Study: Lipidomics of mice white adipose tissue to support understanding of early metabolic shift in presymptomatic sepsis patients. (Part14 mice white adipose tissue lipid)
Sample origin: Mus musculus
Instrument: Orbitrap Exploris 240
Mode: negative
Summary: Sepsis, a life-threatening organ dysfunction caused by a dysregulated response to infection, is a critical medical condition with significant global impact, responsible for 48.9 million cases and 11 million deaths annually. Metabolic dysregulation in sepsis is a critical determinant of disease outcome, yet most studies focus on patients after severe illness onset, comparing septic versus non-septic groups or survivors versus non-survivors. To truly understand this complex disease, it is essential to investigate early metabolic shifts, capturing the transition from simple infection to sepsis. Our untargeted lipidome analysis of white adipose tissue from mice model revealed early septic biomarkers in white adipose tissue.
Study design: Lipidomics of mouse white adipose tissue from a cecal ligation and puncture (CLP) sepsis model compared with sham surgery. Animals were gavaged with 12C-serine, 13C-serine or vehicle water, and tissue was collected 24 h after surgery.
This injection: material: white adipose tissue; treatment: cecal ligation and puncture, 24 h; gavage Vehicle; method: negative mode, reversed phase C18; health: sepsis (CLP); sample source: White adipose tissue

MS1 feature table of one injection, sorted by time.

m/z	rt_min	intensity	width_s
585.485	8.31	3.0e5	7
647.353	8.31	2.7e5	7
899.565	8.32	6.1e5	8
836.581	8.33	3.3e5	10
893.155	8.36	1.2e6	11
754.299	8.37	2.7e5	7
838.595	8.37	1.9e5	14
840.575	8.41	7.3e5	9
210.950	8.41	7.2e5	48
776.522	8.41	3.8e5	9
256.955	8.42	6.3e5	73
817.157	8.42	4.4e5	11
727.107	8.42	2.5e5	9
878.592	8.42	1.7e5	13
808.509	8.43	2.0e5	9
231.918	8.43	1.9e5	62
812.543	8.44	9.5e5	10
854.592	8.44	6.2e5	13
221.842	8.44	6.1e5	35
494.106	8.44	2.6e5	45
308.908	8.44	1.5e5	49
219.845	8.45	9.0e5	34
502.138	8.45	4.4e5	46
716.308	8.45	2.7e5	7
701.441	8.45	1.9e5	8
714.311	8.46	3.8e5	7
774.530	8.46	3.8e5	14
692.485	8.46	3.5e5	9
257.819	8.46	2.3e5	7
685.397	8.46	1.6e5	9
611.482	8.48	7.6e5	7
704.283	8.48	5.8e5	10
712.482	8.48	5.7e5	7
692.515	8.48	3.4e5	5
637.516	8.48	2.9e5	5
705.416	8.48	2.5e5	9
255.822	8.48	2.3e5	30
708.277	8.48	2.0e5	9
641.494	8.48	2.0e5	5
1141.982	8.48	1.9e5	6
884.562	8.48	1.9e5	13
864.676	8.48	1.6e5	6
717.340	8.49	2.7e5	8
713.341	8.50	8.5e5	9
235.926	8.50	7.1e5	15
953.123	8.50	5.9e5	9
723.370	8.50	5.1e5	8
668.467	8.50	5.0e5	8
863.161	8.50	2.0e5	8
241.946	8.50	1.9e5	69
675.369	8.50	1.6e5	9
681.361	8.51	3.5e5	9
352.853	8.51	1.6e5	3
304.914	8.52	5.6e5	35
714.469	8.53	2.9e5	9
242.943	8.53	2.6e5	31
288.936	8.53	1.8e5	34
755.431	8.55	1.6e5	8
754.299	8.59	5.3e5	8
764.328	8.59	3.3e5	8
790.500	8.59	2.0e5	8
758.293	8.59	1.9e5	8
683.470	8.59	1.6e5	7
786.565	8.60	8.7e5	26
812.582	8.62	1.0e6	10
215.868	8.62	4.7e5	61
261.892	8.62	2.3e5	35
205.840	8.63	4.4e5	61
217.866	8.63	3.8e5	62
263.889	8.64	1.6e5	33
734.512	8.65	3.6e5	9
229.921	8.65	2.8e5	62
844.467	8.65	1.8e5	8
782.496	8.66	2.8e5	9
816.516	8.66	1.7e5	10
521.082	8.66	1.5e5	9
207.837	8.67	4.2e5	61
743.139	8.69	7.7e5	11
567.088	8.69	2.0e5	9
834.189	8.69	1.7e5	10
802.127	8.69	1.5e5	10
835.188	8.70	1.6e5	10
209.834	8.71	1.5e5	46
724.609	8.73	4.6e5	9
792.598	8.73	4.2e5	9
833.189	8.73	2.5e5	11
828.575	8.74	1.1e6	11
714.577	8.74	3.2e5	9
741.598	8.74	2.5e5	9
801.126	8.74	1.9e5	11
654.267	8.74	1.7e5	20
783.599	8.75	3.7e5	7
830.584	8.75	1.7e5	11
778.560	8.76	9.4e5	10
229.874	8.76	2.9e5	67
709.551	8.76	2.3e5	9
851.586	8.76	1.9e5	7
838.596	8.78	4.7e5	12
870.440	8.78	4.6e5	11
1346.001	8.78	2.9e5	7
818.426	8.78	2.0e5	9
656.263	8.78	1.5e5	28
802.455	8.79	8.9e5	10
808.470	8.79	3.9e5	9
932.413	8.79	2.3e5	9
730.456	8.79	2.1e5	10
770.462	8.79	1.9e5	10
938.427	8.79	1.7e5	9
756.460	8.79	1.6e5	9
931.410	8.80	1.7e5	9
764.523	8.81	8.0e5	13
913.580	8.81	5.5e5	9
817.421	8.81	2.2e5	11
834.472	8.81	1.6e5	10
708.503	8.83	2.2e5	9
887.565	8.84	1.1e6	9
492.109	8.84	2.7e5	46
582.510	8.84	2.0e5	8
702.508	8.85	8.2e5	10
650.498	8.86	1.8e5	8
1396.015	8.87	2.6e5	7
249.978	8.91	1.1e6	20
802.560	8.91	8.1e5	3
239.949	8.91	6.7e5	64
225.897	8.91	4.8e5	68
776.545	8.91	4.5e5	3
893.154	8.91	3.4e5	9
512.166	8.91	3.0e5	66
710.513	8.91	2.9e5	20
231.931	8.91	2.8e5	30
205.988	8.91	2.2e5	4
803.105	8.91	2.2e5	8
352.853	8.91	2.2e5	3
1051.152	8.91	2.2e5	3
227.894	8.91	1.8e5	65
666.491	8.91	1.7e5	3
997.077	8.91	1.6e5	11
868.442	8.92	3.8e5	9
807.484	8.92	2.6e5	11
981.427	8.92	2.5e5	11
1014.088	8.92	2.3e5	10
913.441	8.92	2.2e5	10
297.153	8.92	1.9e5	69
1050.416	8.92	1.6e5	11
1132.133	8.92	1.6e5	9
995.077	8.92	1.6e5	12
920.457	8.93	6.1e5	11
858.486	8.93	5.5e5	10
867.435	8.93	3.9e5	10
820.478	8.93	3.7e5	10
780.471	8.93	3.2e5	11
982.428	8.93	3.2e5	11
806.475	8.93	2.8e5	13
836.494	8.93	2.7e5	9
774.568	8.93	1.6e5	15
884.487	8.94	3.5e5	9
1468.014	8.94	2.6e5	7
842.462	8.94	1.7e5	11
1446.033	8.95	7.5e5	7
641.511	8.95	4.4e5	7
856.495	8.95	2.4e5	9
421.226	8.95	2.3e5	20
1013.088	8.95	1.9e5	11
614.492	8.96	6.8e5	7
853.473	8.96	6.6e5	11
776.600	8.96	3.6e5	9
703.381	8.96	2.3e5	7
713.410	8.96	2.3e5	7
922.578	8.96	2.1e5	10
988.443	8.96	2.0e5	11
578.516	8.96	1.8e5	8
624.520	8.97	7.7e5	9
788.580	8.97	5.0e5	32
775.597	8.99	6.5e5	11
822.154	8.99	1.6e5	9
946.578	9.01	2.2e5	10
742.295	9.01	1.7e5	7
727.107	9.02	1.2e6	9
907.207	9.02	6.8e5	9
752.325	9.02	2.0e5	7
889.196	9.02	1.6e5	6
1025.160	9.03	5.9e5	11
461.116	9.03	1.7e5	10
664.296	9.05	1.9e5	10
740.328	9.06	3.0e5	9
752.522	9.07	7.5e5	9
786.565	9.07	3.8e5	10
878.486	9.07	2.3e5	12
731.432	9.07	2.0e5	7
817.519	9.07	1.8e5	12
766.539	9.08	4.4e5	13
953.122	9.08	4.0e5	10
790.540	9.08	2.8e5	10
654.267	9.08	2.5e5	12
760.528	9.09	1.1e6	12
830.522	9.09	2.0e5	11
908.517	9.10	6.7e5	10
816.516	9.10	3.5e5	12
742.330	9.10	2.0e5	9
768.532	9.11	4.0e5	10
